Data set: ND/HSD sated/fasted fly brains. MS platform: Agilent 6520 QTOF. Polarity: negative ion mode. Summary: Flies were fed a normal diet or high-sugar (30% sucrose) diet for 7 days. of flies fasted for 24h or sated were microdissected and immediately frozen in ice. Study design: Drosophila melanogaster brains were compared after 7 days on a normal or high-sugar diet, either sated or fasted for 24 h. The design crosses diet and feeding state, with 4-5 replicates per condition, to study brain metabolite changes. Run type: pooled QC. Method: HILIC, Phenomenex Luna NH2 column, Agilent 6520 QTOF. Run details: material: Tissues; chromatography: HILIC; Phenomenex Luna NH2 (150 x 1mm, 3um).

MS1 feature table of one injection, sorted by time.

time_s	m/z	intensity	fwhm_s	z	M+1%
1811	356.997	7.6e2	21	-	-
1811	177.039	7.2e2	10	-	-
1812	121.029	1.6e3	8	-	-
1812	415.869	1.0e3	11	-	-
1813	214.913	1.2e3	36	-	-
1814	430.834	1.2e3	52	-	-
1814	138.940	6.8e2	7	-	-
1815	210.923	2.4e3	10	-	-
1815	490.800	8.1e2	52	-	-
1815	311.906	8.1e2	13	-	-
1817	171.139	1.3e3	46	-	-
1817	253.019	7.8e2	9	-	-
1818	458.829	1.2e3	98	1	40
1819	455.837	1.0e3	27	-	-
1819	477.843	8.5e2	15	-	-
1821	253.022	7.0e2	39	-	-
1822	997.013	9.6e2	69	-	-
1823	312.906	1.5e3	28	-	-
1824	196.904	8.4e2	39	-	-
1825	274.881	1.4e3	193	-	-
1825	533.809	9.3e2	33	-	-
1826	235.179	9.4e2	7	-	-
1827	150.939	8.8e2	7	-	-
1828	723.985	9.9e2	27	-	-
1829	270.882	1.6e3	29	-	-
1829	1030.012	8.6e2	79	-	-
1832	441.871	7.4e2	36	-	-
1833	168.963	6.9e2	19	-	-
1834	710.973	9.4e2	38	-	-
1834	287.909	8.9e2	10	-	-
1835	533.813	1.1e3	82	-	-
1835	254.905	8.0e2	10	-	-
1837	455.835	1.3e3	12	-	-
1837	330.919	6.9e2	12	-	-
1838	311.904	7.3e2	16	-	-
1838	499.840	7.2e2	34	-	-
1839	285.045	1.0e3	9	-	-
1839	399.861	8.2e2	21	-	-
1840	520.844	7.2e2	27	-	-
1841	120.037	8.4e2	12	-	-
1841	354.855	7.0e2	75	-	-
1843	257.922	1.2e3	17	-	-
1844	257.925	1.2e3	24	-	-
1844	150.935	1.0e3	41	-	-
1844	247.050	9.1e2	25	-	-
1844	294.891	8.5e2	20	-	-
1844	186.975	8.3e2	9	-	-
1844	285.051	8.0e2	10	-	-
1844	129.092	7.2e2	13	-	-
1845	270.879	1.3e3	8	-	-
1845	193.054	9.8e2	58	-	-
1849	458.833	1.1e3	28	-	-
1855	354.855	8.1e2	82	-	-
1856	330.917	7.9e2	4	-	-
1856	434.971	6.8e2	25	-	-
1857	176.931	6.7e2	38	-	-
1858	177.040	9.7e2	56	-	-
1858	59.015	8.3e2	24	-	-
1859	214.914	1.2e3	35	-	-
1859	356.995	1.1e3	24	-	-
1859	413.869	8.4e2	9	-	-
1860	519.851	8.0e2	38	-	-
1860	165.019	7.9e2	17	-	-
1861	312.906	1.6e3	158	-	-
1861	193.053	1.0e3	17	-	-
1861	195.034	8.1e2	25	-	-
1862	120.039	9.0e2	18	-	-
1863	1015.983	1.1e3	57	-	-
1863	399.865	7.2e2	7	-	-
1865	311.907	6.8e2	21	-	-
1867	967.995	1.3e3	12	-	-
1867	314.901	9.7e2	29	-	-
1867	150.938	9.7e2	20	-	-
1867	257.928	8.6e2	5	-	-
1868	285.099	1.2e3	117	-	-
1869	415.873	9.6e2	54	-	-
1869	227.202	7.1e2	43	-	-
1870	417.073	8.6e2	15	-	-
1872	477.838	8.7e2	16	-	-
1872	254.907	7.9e2	24	-	-
1872	137.938	7.2e2	34	-	-
1872	399.861	6.8e2	17	-	-
1875	194.939	1.7e3	127	-	-
1875	723.982	1.1e3	111	-	-
1875	287.912	9.3e2	38	-	-
1875	254.906	9.0e2	10	-	-
1875	253.019	8.7e2	34	-	-
1875	374.853	7.4e2	14	-	-
1876	435.084	1.3e3	23	-	-
1876	455.835	1.1e3	49	-	-
1876	477.840	8.9e2	49	-	-
1877	208.070	1.7e3	203	-	-
1878	247.049	8.6e2	28	-	-
1879	358.879	1.0e3	130	-	-
1879	724.485	9.1e2	41	-	-
1879	212.914	7.6e2	31	-	-
1880	257.925	1.1e3	171	-	-
1880	174.059	7.6e2	26	-	-
1882	214.912	8.9e2	16	-	-
1882	314.898	8.2e2	20	-	-
